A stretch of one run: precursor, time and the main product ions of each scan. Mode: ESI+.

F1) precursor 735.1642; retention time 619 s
| m/z | Relative [%] |
| :--- | :--- |
| 732.5310 | 100 |
| 733.0377 | 96 |
| 733.5441 | 47 |
| 735.1608 | 28 |
| 732.0361 | 8 |
| 705.0007 | 8 |
| 285.8548 | 7 |
| 228.2017 | 6 |
| 712.8502 | 6 |
| 429.2886 | 6 |

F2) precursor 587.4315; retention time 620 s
| m/z | Relative [%] |
| :--- | :--- |
| 587.4313 | 100 |
| 585.4433 | 16 |
| 585.3846 | 15 |
| 584.8732 | 11 |
| 584.4283 | 11 |
| 283.2863 | 10 |
| 215.0018 | 10 |
| 584.7357 | 10 |
| 219.1448 | 9 |
| 302.8550 | 9 |

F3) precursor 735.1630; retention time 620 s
| m/z | Relative [%] |
| :--- | :--- |
| 732.5334 | 100 |
| 733.0411 | 91 |
| 733.5361 | 42 |
| 735.1603 | 18 |
| 731.5462 | 10 |
| 732.6332 | 9 |
| 730.7202 | 7 |
| 453.2843 | 7 |
| 254.9430 | 6 |
| 385.1366 | 6 |

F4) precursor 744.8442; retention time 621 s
| m/z | Relative [%] |
| :--- | :--- |
| 744.8433 | 100 |
| 725.4976 | 19 |
| 743.0110 | 17 |
| 741.4985 | 16 |
| 725.8344 | 15 |
| 742.8398 | 15 |
| 726.1729 | 13 |
| 651.0290 | 12 |
| 467.7962 | 11 |
| 524.3633 | 11 |

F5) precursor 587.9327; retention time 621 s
| m/z | Relative [%] |
| :--- | :--- |
| 586.4316 | 100 |
| 585.4441 | 33 |
| 587.9297 | 28 |
| 584.9489 | 25 |
| 586.1743 | 20 |
| 152.0686 | 19 |
| 310.3086 | 17 |
| 163.0741 | 15 |
| 546.0419 | 15 |
| 389.2683 | 14 |

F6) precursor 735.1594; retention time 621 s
| m/z | Relative [%] |
| :--- | :--- |
| 732.5366 | 100 |
| 733.0369 | 97 |
| 733.5366 | 39 |
| 735.1557 | 35 |
| 233.1728 | 9 |
| 731.9980 | 8 |
| 459.7850 | 7 |
| 115.0761 | 6 |
| 264.1690 | 6 |
| 272.1841 | 6 |

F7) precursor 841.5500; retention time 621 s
| m/z | Relative [%] |
| :--- | :--- |
| 839.2550 | 100 |
| 838.0615 | 88 |
| 839.5920 | 86 |
| 837.5434 | 63 |
| 837.0684 | 58 |
| 347.1470 | 51 |
| 754.9111 | 49 |
| 824.1596 | 47 |
| 838.5735 | 46 |
| 796.5404 | 44 |

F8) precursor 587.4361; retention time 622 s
| m/z | Relative [%] |
| :--- | :--- |
| 587.4327 | 100 |
| 585.4573 | 8 |
| 585.2755 | 7 |
| 585.3649 | 6 |
| 137.0459 | 5 |
| 217.1041 | 4 |
| 328.2571 | 4 |
| 203.0568 | 4 |
| 293.1425 | 4 |
| 482.2985 | 4 |

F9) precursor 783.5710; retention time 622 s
| m/z | Relative [%] |
| :--- | :--- |
| 783.5681 | 100 |
| 726.1790 | 27 |
| 781.7958 | 25 |
| 782.0466 | 25 |
| 781.5513 | 24 |
| 781.6621 | 18 |
| 748.5308 | 15 |
| 686.5211 | 14 |
| 781.1002 | 14 |
| 725.4996 | 13 |

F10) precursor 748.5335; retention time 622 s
| m/z | Relative [%] |
| :--- | :--- |
| 745.5109 | 100 |
| 745.1717 | 64 |
| 744.8478 | 63 |
| 748.5360 | 60 |
| 744.5114 | 52 |
| 745.8519 | 32 |
| 746.5437 | 30 |
| 746.0273 | 21 |
| 725.8415 | 19 |
| 746.7476 | 19 |

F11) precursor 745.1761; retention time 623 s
| m/z | Relative [%] |
| :--- | :--- |
| 745.1735 | 100 |
| 742.4978 | 14 |
| 725.4901 | 12 |
| 583.3868 | 11 |
| 415.9369 | 11 |
| 166.1251 | 10 |
| 742.8550 | 9 |
| 743.4614 | 9 |
| 447.2991 | 9 |
| 540.6769 | 8 |

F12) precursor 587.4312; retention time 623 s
| m/z | Relative [%] |
| :--- | :--- |
| 587.4282 | 100 |
| 309.3256 | 8 |
| 585.3947 | 6 |
| 142.0952 | 6 |
| 585.4586 | 5 |
| 550.9652 | 5 |
| 315.1960 | 5 |
| 585.5584 | 4 |
| 348.1392 | 4 |
| 453.1937 | 4 |
